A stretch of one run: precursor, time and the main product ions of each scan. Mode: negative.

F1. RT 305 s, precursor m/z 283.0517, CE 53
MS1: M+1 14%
**Dominant (above 50% of base peak)** 58.9776, 61.7911, 66.7822, 91.2755, 91.9756, 117.3639, 222.2054, 231.4332

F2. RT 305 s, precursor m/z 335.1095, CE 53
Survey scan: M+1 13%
**Dominant (above 50% of base peak)** 53.9399, 54.9906, 89.0251, 224.9052

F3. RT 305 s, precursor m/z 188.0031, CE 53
**Dominant (above 50% of base peak)** 108.0470
**Major (15-50%)** 79.9573, 91.9767, 188.0033

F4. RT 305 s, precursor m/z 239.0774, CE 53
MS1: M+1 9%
**Dominant (above 50% of base peak)** 60.0815, 91.9725, 91.9776, 92.9693, 203.8514

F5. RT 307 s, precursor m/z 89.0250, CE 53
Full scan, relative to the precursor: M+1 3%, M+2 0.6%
**Dominant (above 50% of base peak)** 89.0251
**Trace (below 4%)** 71.0141, 87.0093

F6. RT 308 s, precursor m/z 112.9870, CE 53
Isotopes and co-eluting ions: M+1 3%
**Dominant (above 50% of base peak)** 68.9957
**Minor (4-15%)** 69.0346, 73.0435, 91.9758

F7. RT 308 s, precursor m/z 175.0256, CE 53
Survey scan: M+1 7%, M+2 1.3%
**Dominant (above 50% of base peak)** 87.0093, 88.0128
**Major (15-50%)** 88.1200, 116.0523

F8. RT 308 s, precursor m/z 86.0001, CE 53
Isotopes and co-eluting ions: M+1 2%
**Dominant (above 50% of base peak)** 86.0003

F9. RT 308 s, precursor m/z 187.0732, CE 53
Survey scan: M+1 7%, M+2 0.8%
**Dominant (above 50% of base peak)** 108.0469
**Major (15-50%)** 58.0295, 76.9376, 79.9576

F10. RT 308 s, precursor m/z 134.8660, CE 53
**Dominant (above 50% of base peak)** 99.9267, 134.8669
**Major (15-50%)** 68.8833, 119.8505

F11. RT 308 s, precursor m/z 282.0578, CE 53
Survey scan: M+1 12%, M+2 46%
**Dominant (above 50% of base peak)** 57.6566, 66.1286, 67.4389, 68.5776, 74.3990, 92.7472, 95.9689, 106.2747, 135.7173, 135.7584, 156.2377, 204.8802, 209.5957

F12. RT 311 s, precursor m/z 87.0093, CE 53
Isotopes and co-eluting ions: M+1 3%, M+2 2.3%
**Dominant (above 50% of base peak)** 87.0093
**Major (15-50%)** 59.0137
**Minor (4-15%)** 51.8364, 58.3284, 76.5987

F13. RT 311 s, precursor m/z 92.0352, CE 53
**Dominant (above 50% of base peak)** 92.0353
**Major (15-50%)** 55.3816, 62.1573

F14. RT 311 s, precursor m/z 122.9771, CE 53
**Dominant (above 50% of base peak)** 79.9578
**Major (15-50%)** 94.9818, 122.9773
**Minor (4-15%)** 120.1075

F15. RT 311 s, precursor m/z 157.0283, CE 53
**Dominant (above 50% of base peak)** 67.6497, 99.8689, 102.2120, 106.9201, 141.7078, 154.2202

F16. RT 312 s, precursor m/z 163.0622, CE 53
**Dominant (above 50% of base peak)** 50.9810, 73.0297, 73.7701, 109.1002

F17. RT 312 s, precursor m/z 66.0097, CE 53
**Dominant (above 50% of base peak)** 66.0098

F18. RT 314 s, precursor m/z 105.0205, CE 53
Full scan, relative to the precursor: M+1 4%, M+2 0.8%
**Dominant (above 50% of base peak)** 105.0206
**Major (15-50%)** 59.0138, 72.9932, 75.0090
**Trace (below 4%)** 68.0199

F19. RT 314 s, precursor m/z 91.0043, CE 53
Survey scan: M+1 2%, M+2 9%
**Dominant (above 50% of base peak)** 56.7501, 83.8775

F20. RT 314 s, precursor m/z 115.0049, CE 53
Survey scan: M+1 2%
**Dominant (above 50% of base peak)** 71.0138, 83.3825, 91.9734, 104.2653
**Major (15-50%)** 70.4346, 101.3472

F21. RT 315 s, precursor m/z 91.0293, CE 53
**Dominant (above 50% of base peak)** 91.0295
**Major (15-50%)** 54.8852, 68.8689

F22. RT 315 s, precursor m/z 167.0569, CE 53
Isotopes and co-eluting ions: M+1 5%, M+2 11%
**Dominant (above 50% of base peak)** 54.3914, 62.4683, 113.5587, 117.7639

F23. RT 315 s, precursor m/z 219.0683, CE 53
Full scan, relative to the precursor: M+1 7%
**Dominant (above 50% of base peak)** 115.0220, 219.0685
**Major (15-50%)** 67.9757, 91.9740, 129.0380, 147.0485, 211.7953

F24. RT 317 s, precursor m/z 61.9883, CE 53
**Dominant (above 50% of base peak)** 61.9883

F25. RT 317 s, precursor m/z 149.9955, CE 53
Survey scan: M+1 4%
**Dominant (above 50% of base peak)** 50.7435, 62.8622, 65.6044, 66.4338, 67.6446, 91.9768, 104.1480, 106.0058, 112.2503, 149.9958

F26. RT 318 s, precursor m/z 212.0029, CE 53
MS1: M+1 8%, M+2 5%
**Dominant (above 50% of base peak)** 79.9579, 132.0469, 212.0028
**Major (15-50%)** 80.9656, 104.0520, 131.0393
**Minor (4-15%)** 91.9737, 117.8683, 139.9574

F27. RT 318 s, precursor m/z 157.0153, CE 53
**Dominant (above 50% of base peak)** 91.9745
**Major (15-50%)** 50.1060, 50.3503, 50.4690, 50.6391, 58.3437, 64.5652

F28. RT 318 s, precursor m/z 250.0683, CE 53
**Dominant (above 50% of base peak)** 61.9882, 64.9969, 74.0383, 165.8076, 174.2246

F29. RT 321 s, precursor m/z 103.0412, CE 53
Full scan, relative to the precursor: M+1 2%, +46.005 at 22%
**Dominant (above 50% of base peak)** 59.0137, 103.0410
**Major (15-50%)** 57.0344, 91.9721

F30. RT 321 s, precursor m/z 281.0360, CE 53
**Dominant (above 50% of base peak)** 53.9133, 71.2836, 91.2033, 93.3259, 95.4975, 96.1879, 180.8301, 243.0633, 252.5763

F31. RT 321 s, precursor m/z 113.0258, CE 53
**Dominant (above 50% of base peak)** 68.9958
**Major (15-50%)** 69.0347
**Minor (4-15%)** 57.8180, 66.1701, 82.7968, 93.6517, 101.2187, 103.7549

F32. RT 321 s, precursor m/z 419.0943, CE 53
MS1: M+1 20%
**Dominant (above 50% of base peak)** 57.0454, 70.9867, 87.0096, 91.9743, 168.1027, 188.9734
**Major (15-50%)** 61.0529, 112.0097

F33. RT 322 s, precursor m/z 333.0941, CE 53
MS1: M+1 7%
**Dominant (above 50% of base peak)** 82.3931, 88.2788, 90.1852, 91.9744, 95.4674, 142.1292, 158.7745
**Major (15-50%)** 52.1531, 125.8000

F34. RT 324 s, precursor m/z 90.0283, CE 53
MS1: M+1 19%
**Dominant (above 50% of base peak)** 90.0284
**Minor (4-15%)** 71.3176
**Trace (below 4%)** 50.0983, 51.3461, 71.2176

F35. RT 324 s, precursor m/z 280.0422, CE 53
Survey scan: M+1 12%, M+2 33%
**Dominant (above 50% of base peak)** 57.9336, 91.9744, 110.0265, 170.1390, 244.0662

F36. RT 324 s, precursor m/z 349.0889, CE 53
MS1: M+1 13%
**Dominant (above 50% of base peak)** 67.0670, 302.8812, 308.3765, 309.9062

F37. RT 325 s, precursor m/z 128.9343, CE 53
**Dominant (above 50% of base peak)** 51.6387, 68.4845, 79.4066, 90.0927

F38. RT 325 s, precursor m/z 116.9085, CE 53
**Dominant (above 50% of base peak)** 99.9268
**Major (15-50%)** 73.0296
**Minor (4-15%)** 51.0057, 63.0850

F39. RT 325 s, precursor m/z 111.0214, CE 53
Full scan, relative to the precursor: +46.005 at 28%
**Dominant (above 50% of base peak)** 111.0213
**Major (15-50%)** 66.1109, 72.8143, 83.8297

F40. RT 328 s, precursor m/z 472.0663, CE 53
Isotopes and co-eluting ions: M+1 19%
**Dominant (above 50% of base peak)** 91.9739, 148.0420, 227.9980
**Major (15-50%)** 91.0533, 277.0953

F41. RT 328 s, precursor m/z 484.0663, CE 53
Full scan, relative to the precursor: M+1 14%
**Dominant (above 50% of base peak)** 91.9731, 159.0336, 160.0415
**Major (15-50%)** 157.1227, 440.1160, 446.3503

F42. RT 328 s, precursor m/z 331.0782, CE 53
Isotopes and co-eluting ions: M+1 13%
**Dominant (above 50% of base peak)** 91.9748, 201.5260, 207.5227, 220.7214, 297.1305
**Major (15-50%)** 53.6103, 63.7281, 77.7934, 98.8332

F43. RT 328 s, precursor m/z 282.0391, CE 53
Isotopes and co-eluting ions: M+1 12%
**Dominant (above 50% of base peak)** 56.8831, 64.4482, 89.0780, 105.8555, 128.2782, 240.5427

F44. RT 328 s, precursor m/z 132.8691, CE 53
**Dominant (above 50% of base peak)** 132.8692
**Major (15-50%)** 64.6349, 71.3705, 72.4901, 88.2796, 99.5560

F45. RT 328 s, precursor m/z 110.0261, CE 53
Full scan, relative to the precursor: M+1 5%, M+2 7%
**Dominant (above 50% of base peak)** 82.0304, 99.0635, 110.0263
**Major (15-50%)** 51.4992, 55.1444, 62.6788, 62.6820, 85.2067, 90.5628

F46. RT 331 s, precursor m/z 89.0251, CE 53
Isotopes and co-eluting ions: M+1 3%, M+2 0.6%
**Dominant (above 50% of base peak)** 89.0251
**Trace (below 4%)** 71.0139, 87.0093

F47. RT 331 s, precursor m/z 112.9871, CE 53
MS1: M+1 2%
**Dominant (above 50% of base peak)** 68.9958
**Major (15-50%)** 69.0345
**Minor (4-15%)** 60.9290, 91.9743

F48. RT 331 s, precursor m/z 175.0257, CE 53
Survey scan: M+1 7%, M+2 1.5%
**Dominant (above 50% of base peak)** 87.0093, 88.0127, 91.9753
**Major (15-50%)** 132.9978, 165.9780

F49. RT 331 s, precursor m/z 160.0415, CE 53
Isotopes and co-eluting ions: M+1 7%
**Dominant (above 50% of base peak)** 160.0414
**Major (15-50%)** 131.0390
**Minor (4-15%)** 54.1258, 61.8064, 106.7133, 122.7222

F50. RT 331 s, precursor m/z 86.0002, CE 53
**Dominant (above 50% of base peak)** 86.0002
**Major (15-50%)** 51.4251, 54.1126
**Minor (4-15%)** 55.7144

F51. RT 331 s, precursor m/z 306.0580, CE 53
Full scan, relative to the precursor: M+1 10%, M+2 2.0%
**Dominant (above 50% of base peak)** 61.9883
**Major (15-50%)** 89.9471, 91.9761
**Minor (4-15%)** 50.0467

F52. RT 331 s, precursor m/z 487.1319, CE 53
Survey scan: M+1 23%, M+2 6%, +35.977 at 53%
**Dominant (above 50% of base peak)** 91.9744, 110.0263, 243.0630, 267.2554, 430.1451
**Major (15-50%)** 82.0302

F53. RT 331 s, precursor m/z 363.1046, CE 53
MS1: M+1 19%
**Dominant (above 50% of base peak)** 91.9731, 91.9780, 144.9540, 197.8204, 250.8169, 286.6963

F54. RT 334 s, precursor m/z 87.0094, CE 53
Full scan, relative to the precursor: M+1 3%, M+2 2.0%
**Dominant (above 50% of base peak)** 87.0092
**Minor (4-15%)** 60.0321, 70.3550, 76.9920

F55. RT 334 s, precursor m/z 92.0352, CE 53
**Dominant (above 50% of base peak)** 92.0351
**Minor (4-15%)** 53.4069, 54.1657, 62.5202, 74.9941, 85.0300

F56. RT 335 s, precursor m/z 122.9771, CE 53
**Dominant (above 50% of base peak)** 79.9577
**Major (15-50%)** 91.9756, 94.9817, 122.9773
**Minor (4-15%)** 94.0734, 115.1124, 118.0725

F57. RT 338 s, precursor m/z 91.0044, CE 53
**Dominant (above 50% of base peak)** 50.2231, 51.7692, 58.4309, 75.3135

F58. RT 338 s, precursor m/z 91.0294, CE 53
**Dominant (above 50% of base peak)** 91.0297
**Major (15-50%)** 64.1434, 65.6386

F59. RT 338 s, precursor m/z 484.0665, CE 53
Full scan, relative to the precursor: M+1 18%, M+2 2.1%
**Dominant (above 50% of base peak)** 55.9204, 66.0369, 70.0164, 72.0826, 79.9009, 137.1552, 161.0453, 187.0386

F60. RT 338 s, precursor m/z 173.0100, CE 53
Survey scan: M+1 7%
**Dominant (above 50% of base peak)** 56.1125, 58.0298, 59.4052, 65.4339, 68.4217, 75.3336, 77.2700, 80.6911, 110.3156, 122.1448

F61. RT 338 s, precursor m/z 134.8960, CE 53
**Dominant (above 50% of base peak)** 99.9269, 134.8961
**Minor (4-15%)** 52.2924, 53.4300

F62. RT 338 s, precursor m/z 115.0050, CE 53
**Dominant (above 50% of base peak)** 53.3421, 79.2023

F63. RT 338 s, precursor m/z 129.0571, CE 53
**Dominant (above 50% of base peak)** 85.0301
**Major (15-50%)** 55.7240, 59.6168, 84.9437

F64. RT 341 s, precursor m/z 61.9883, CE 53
**Dominant (above 50% of base peak)** 61.9883

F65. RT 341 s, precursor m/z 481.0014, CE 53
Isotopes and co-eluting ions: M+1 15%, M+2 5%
**Dominant (above 50% of base peak)** 91.9733, 160.0416
**Major (15-50%)** 91.9788, 137.1398, 155.9268, 168.1995, 187.8614, 226.0809, 243.1427, 307.2567

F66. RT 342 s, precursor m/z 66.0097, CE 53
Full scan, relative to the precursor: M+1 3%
**Dominant (above 50% of base peak)** 66.0097
**Trace (below 4%)** 51.8338, 53.1789, 54.0058, 56.1647

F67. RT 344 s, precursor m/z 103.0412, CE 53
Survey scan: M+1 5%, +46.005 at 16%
**Dominant (above 50% of base peak)** 57.0344, 59.0137, 91.9733, 103.0413
**Major (15-50%)** 51.9882, 83.0364

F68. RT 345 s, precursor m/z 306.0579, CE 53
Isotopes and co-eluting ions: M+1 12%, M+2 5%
**Dominant (above 50% of base peak)** 61.9883
**Major (15-50%)** 58.7414, 63.9201, 72.8838, 136.1864, 149.4333, 159.2776

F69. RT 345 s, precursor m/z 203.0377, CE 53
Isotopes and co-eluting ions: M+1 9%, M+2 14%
**Dominant (above 50% of base peak)** 115.0222, 203.0380
**Minor (4-15%)** 51.5385, 62.8060, 71.5372, 81.3446, 93.5828, 94.5731, 113.3328, 189.3419

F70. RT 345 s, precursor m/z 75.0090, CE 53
**Dominant (above 50% of base peak)** 75.0089
**Major (15-50%)** 51.0127, 57.0094, 58.0958

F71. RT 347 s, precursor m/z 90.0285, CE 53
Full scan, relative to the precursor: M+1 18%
**Dominant (above 50% of base peak)** 90.0284
**Trace (below 4%)** 55.7670, 70.6984, 79.0802

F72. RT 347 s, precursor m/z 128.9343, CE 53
**Dominant (above 50% of base peak)** 84.9434, 85.0300
**Major (15-50%)** 54.4485, 62.6613, 77.4851

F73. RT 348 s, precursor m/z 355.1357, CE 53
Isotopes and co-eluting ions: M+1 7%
**Dominant (above 50% of base peak)** 61.9883
**Major (15-50%)** 129.7346, 164.3213, 170.1897, 212.5639
**Minor (4-15%)** 73.5546, 75.4389

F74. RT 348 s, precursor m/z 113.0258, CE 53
**Dominant (above 50% of base peak)** 68.9959
**Major (15-50%)** 69.0347
**Minor (4-15%)** 63.0763, 91.9755

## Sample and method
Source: Rattus norvegicus
Acquired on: Thermo Q Exactive Orbitrap
Run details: treatment: vehicle (saline); health: chronic social isolation (depression model); material: serum; time: 3 weeks treatment; group: Chronic social isolation; chromatography: HILIC; SeQuant ZIC-HILIC (150 x 2.1mm,5um)
Data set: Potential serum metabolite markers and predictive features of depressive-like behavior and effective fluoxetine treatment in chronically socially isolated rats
